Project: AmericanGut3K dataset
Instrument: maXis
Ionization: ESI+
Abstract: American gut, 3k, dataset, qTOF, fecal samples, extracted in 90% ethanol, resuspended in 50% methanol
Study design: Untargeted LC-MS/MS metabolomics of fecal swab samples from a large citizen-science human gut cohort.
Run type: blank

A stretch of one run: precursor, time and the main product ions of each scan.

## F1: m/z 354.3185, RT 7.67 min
331.303; 1000
354.319; 536
313.291; 252
332.305; 235
77.005; 118
95.015; 108
349.314; 95
131.089; 85
314.293; 81
117.071; 80
333.303; 80
147.084; 66
75.026; 51
295.279; 46
350.313; 39
135.084; 26
93.036; 24
129.075; 23
107.053; 22
149.101; 21
101.041; 21
99.062; 20

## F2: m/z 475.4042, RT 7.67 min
475.398; 1000
171.013; 783
153.003; 573
137.010; 521
223.120; 400
239.115; 356
121.013; 291
473.363; 257
407.299; 218
472.360; 210
118.997; 196
155.016; 184
433.301; 181
283.264; 171
173.011; 138
194.997; 119
241.116; 109
408.312; 103
391.298; 100
389.295; 97
392.313; 96
172.016; 90

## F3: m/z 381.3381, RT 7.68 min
379.353; 1000
363.321; 920
127.122; 475
149.040; 424
127.033; 414
95.017; 404
181.154; 374
344.329; 374
295.160; 344
100.090; 333
123.083; 333
237.208; 333
376.273; 333
129.048; 323
165.091; 313
228.026; 303
362.310; 303
95.080; 293
77.001; 283
235.128; 283
109.096; 273
145.045; 273

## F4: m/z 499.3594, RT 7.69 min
499.362; 1000
497.382; 812
475.401; 750
171.014; 456
137.009; 333
476.402; 296
153.002; 251
155.020; 187
223.119; 159
483.334; 149
239.112; 98
323.241; 91
339.232; 86
485.340; 84
154.001; 79
477.404; 77
407.298; 75
121.013; 74
391.311; 63
443.320; 57
172.012; 54
233.170; 52

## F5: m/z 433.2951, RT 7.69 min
433.298; 1000
197.011; 254
229.002; 219
194.996; 198
341.251; 194
213.005; 191
214.985; 164
198.990; 140
179.001; 132
164.983; 118
180.978; 107
210.989; 104
283.264; 99
247.010; 94
281.112; 86
196.975; 83
431.357; 75
323.236; 73
214.008; 72
413.291; 69
167.056; 69
267.091; 62

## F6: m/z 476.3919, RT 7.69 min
171.013; 1000
137.008; 964
476.398; 849
239.111; 621
121.013; 611
153.005; 437
155.019; 433
283.262; 285
223.121; 240
473.378; 226
138.017; 220
154.001; 212
474.396; 212
407.297; 208
284.269; 182
172.015; 158
173.012; 150
474.364; 146
459.346; 124
473.332; 124
207.088; 112
95.086; 98

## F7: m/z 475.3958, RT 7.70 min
171.015; 1000
475.399; 890
137.008; 610
153.003; 580
283.263; 520
239.114; 387
473.379; 267
155.019; 262
223.118; 257
172.013; 182
121.014; 149
389.295; 142
472.375; 137
433.301; 136
123.008; 130
221.099; 119
407.299; 112
139.003; 110
473.311; 106
173.015; 97
240.112; 92
154.005; 86

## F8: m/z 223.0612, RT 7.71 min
223.064; 1000
207.033; 320
209.014; 268
191.000; 236
208.030; 204
172.012; 132
109.101; 120
210.013; 112
115.947; 108
149.137; 108
83.048; 104
118.044; 104
189.019; 104
200.974; 104
153.003; 100
211.012; 100
119.048; 96
133.011; 92
163.075; 92
205.187; 68

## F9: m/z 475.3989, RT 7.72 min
475.399; 1000
171.013; 715
137.009; 594
283.265; 395
153.003; 382
155.019; 343
121.013; 332
239.116; 298
223.120; 201
172.013; 192
173.011; 161
221.105; 138
473.386; 129
408.308; 119
472.367; 116
433.290; 94
240.117; 92
154.006; 86
135.118; 81
241.114; 76
138.008; 74
164.988; 71

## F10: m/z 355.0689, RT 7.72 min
331.303; 1000
313.291; 299
332.304; 220
75.025; 147
77.004; 140
314.295; 118
353.289; 109
131.087; 107
349.312; 104
117.073; 93
95.017; 77
333.304; 64
93.037; 61
99.061; 60
113.078; 57
121.068; 53
135.086; 52
83.085; 49
350.315; 42
355.073; 39
147.085; 35
295.281; 35

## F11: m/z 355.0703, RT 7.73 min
331.303; 1000
332.305; 319
313.292; 265
77.006; 162
349.315; 121
131.087; 111
117.073; 91
99.061; 86
75.027; 85
314.295; 77
147.083; 74
333.306; 53
353.290; 50
97.101; 46
113.076; 44
95.015; 44
132.090; 41
295.279; 39
355.067; 39
135.083; 38
118.077; 37
350.316; 37

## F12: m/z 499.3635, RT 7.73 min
499.361; 1000
475.397; 774
171.013; 756
497.380; 743
476.399; 199
137.006; 196
121.013; 191
153.003; 179
223.116; 172
239.113; 168
155.019; 164
483.330; 124
485.348; 119
442.316; 102
497.312; 96
477.408; 96
407.311; 92
221.104; 86
172.011; 79
139.025; 75
365.193; 71
138.010; 65

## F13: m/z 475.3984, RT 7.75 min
475.399; 1000
171.015; 828
153.003; 532
137.007; 428
239.114; 297
121.014; 282
155.019; 281
473.386; 240
473.358; 202
389.290; 137
223.118; 113
172.010; 110
138.007; 100
472.380; 100
433.300; 87
408.311; 85
240.116; 83
156.020; 81
154.007; 72
225.044; 72
221.097; 68
173.013; 62

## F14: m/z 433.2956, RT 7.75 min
433.298; 1000
197.011; 257
213.006; 236
229.001; 179
198.992; 151
194.995; 140
180.980; 119
179.001; 104
214.985; 83
283.265; 82
267.092; 82
171.015; 72
281.107; 64
341.249; 64
431.287; 61
164.987; 59
210.990; 56
283.086; 56
217.001; 55
247.010; 55
214.004; 51
196.976; 49

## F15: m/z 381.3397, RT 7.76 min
145.043; 1000
249.222; 947
135.117; 877
197.179; 754
361.308; 754
365.331; 719
149.135; 701
155.099; 701
363.320; 684
207.213; 649
329.307; 614
167.105; 596
359.775; 596
159.126; 561
212.137; 561
287.268; 561
360.845; 561
364.319; 561
353.261; 544
361.340; 544
267.840; 509
95.088; 491

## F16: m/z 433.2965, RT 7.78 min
433.298; 1000
229.001; 324
213.005; 225
197.011; 207
198.991; 196
179.000; 174
194.996; 163
180.979; 151
164.985; 110
214.987; 97
281.105; 89
171.012; 73
341.251; 70
408.305; 64
195.999; 57
199.994; 55
267.091; 55
431.304; 55
230.000; 50
431.388; 49
210.991; 46
247.014; 45

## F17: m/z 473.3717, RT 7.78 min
171.014; 1000
471.368; 797
239.112; 585
137.008; 405
155.019; 368
153.003; 367
407.300; 204
433.297; 167
473.379; 157
121.013; 133
223.118; 133
172.013; 122
240.114; 114
457.317; 96
455.352; 84
173.014; 78
118.998; 75
137.039; 66
97.099; 65
390.294; 62
408.301; 60
169.033; 58

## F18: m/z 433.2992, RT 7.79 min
433.299; 1000
197.011; 295
229.001; 269
194.996; 265
213.006; 206
210.991; 150
214.986; 147
198.992; 122
179.000; 121
281.106; 90
196.974; 74
431.299; 73
229.999; 71
182.997; 70
164.988; 62
267.093; 62
180.981; 57
247.011; 54
231.014; 48
214.004; 48
414.296; 43
98.987; 41

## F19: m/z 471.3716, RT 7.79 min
171.014; 1000
153.004; 709
239.113; 692
137.008; 574
155.018; 401
407.299; 363
469.388; 320
172.013; 147
468.379; 144
469.342; 137
223.117; 136
221.101; 131
433.300; 113
240.115; 112
455.333; 110
121.012; 96
453.371; 86
213.006; 81
169.035; 80
389.292; 80
408.307; 65
156.017; 61

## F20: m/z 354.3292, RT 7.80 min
331.302; 1000
313.292; 243
332.305; 237
349.313; 147
117.074; 130
131.088; 104
75.026; 100
95.016; 86
77.005; 75
314.296; 70
129.073; 65
99.062; 57
147.084; 57
79.021; 53
145.103; 42
149.098; 40
333.310; 39
89.041; 37
315.303; 36
295.279; 35
97.100; 31
161.100; 25

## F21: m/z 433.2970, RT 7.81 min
433.299; 1000
197.010; 404
213.006; 281
229.001; 266
194.996; 261
214.984; 201
179.000; 167
214.005; 141
198.993; 115
180.980; 95
164.984; 92
210.988; 83
281.102; 81
196.975; 80
341.250; 76
165.986; 73
171.015; 65
268.092; 63
231.013; 62
230.004; 60
267.087; 60
431.298; 58

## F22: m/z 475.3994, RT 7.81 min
171.014; 1000
475.402; 969
153.002; 574
473.381; 468
239.115; 388
155.018; 317
137.009; 303
121.013; 298
472.371; 278
240.117; 250
172.013; 183
433.290; 178
407.298; 171
434.297; 136
173.014; 127
156.018; 123
408.299; 117
221.103; 107
138.010; 93
223.116; 85
389.290; 85
154.005; 81

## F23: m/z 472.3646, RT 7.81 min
171.014; 1000
153.004; 615
239.113; 561
137.010; 421
155.019; 396
121.013; 202
433.300; 150
407.298; 132
172.015; 129
470.365; 110
469.372; 100
118.997; 97
240.114; 94
221.099; 90
453.363; 81
457.323; 74
203.090; 71
389.299; 69
154.999; 67
156.998; 66
197.011; 62
175.064; 59

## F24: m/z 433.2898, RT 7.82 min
197.011; 1000
213.007; 847
194.997; 838
179.001; 816
214.986; 777
229.002; 743
196.974; 598
180.979; 496
198.990; 449
164.986; 410
171.014; 285
210.990; 273
283.086; 266
198.010; 250
231.018; 238
232.997; 237
281.107; 224
267.093; 221
431.361; 217
408.301; 207
230.004; 198
247.011; 184

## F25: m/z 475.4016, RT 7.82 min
171.014; 1000
475.399; 883
137.009; 664
155.016; 391
153.005; 361
121.013; 262
473.382; 250
472.377; 238
239.112; 236
433.294; 205
173.011; 125
409.302; 120
223.120; 115
407.301; 109
240.112; 105
157.019; 92
389.284; 82
118.996; 73
391.305; 70
151.025; 68
460.381; 63
154.009; 56

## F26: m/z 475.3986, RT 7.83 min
475.397; 1000
171.014; 785
137.008; 613
153.003; 496
473.381; 409
239.113; 338
155.020; 319
223.118; 244
172.015; 241
154.999; 214
407.299; 207
389.292; 200
241.111; 192
121.013; 176
473.342; 162
433.298; 151
240.113; 135
157.015; 130
472.364; 126
221.105; 116
457.315; 113
391.309; 107

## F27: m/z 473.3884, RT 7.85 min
171.014; 1000
471.367; 645
239.113; 420
153.003; 419
137.009; 400
155.017; 315
221.101; 175
118.999; 156
240.113; 151
172.014; 143
223.119; 141
121.014; 133
407.299; 109
433.306; 104
154.004; 88
223.090; 79
189.025; 75
434.313; 64
241.113; 62
138.008; 62
408.303; 56
457.403; 49

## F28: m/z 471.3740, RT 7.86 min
471.368; 1000
171.014; 884
239.113; 747
153.003; 540
137.007; 504
155.019; 405
469.390; 179
468.375; 136
407.294; 134
469.356; 123
172.014; 114
405.283; 86
221.102; 86
389.290; 81
223.117; 79
83.085; 78
154.002; 74
118.998; 73
121.011; 62
240.115; 62
97.097; 60
433.299; 60

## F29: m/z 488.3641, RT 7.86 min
171.014; 1000
239.112; 981
153.004; 480
137.008; 413
155.019; 365
407.298; 309
485.345; 293
469.353; 216
486.351; 197
485.379; 169
172.014; 152
118.998; 138
488.368; 134
240.113; 129
408.304; 102
470.354; 100
241.114; 85
468.348; 80
323.238; 79
473.387; 79
221.102; 68
156.019; 63

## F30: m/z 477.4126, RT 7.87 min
475.402; 1000
171.015; 653
137.008; 586
121.014; 370
153.002; 304
155.019; 292
173.013; 173
223.118; 163
156.022; 147
139.020; 126
475.323; 122
239.111; 106
172.012; 104
457.324; 104
474.401; 102
433.302; 101
457.402; 94
391.299; 85
123.014; 84
95.085; 79
459.335; 78
240.114; 75
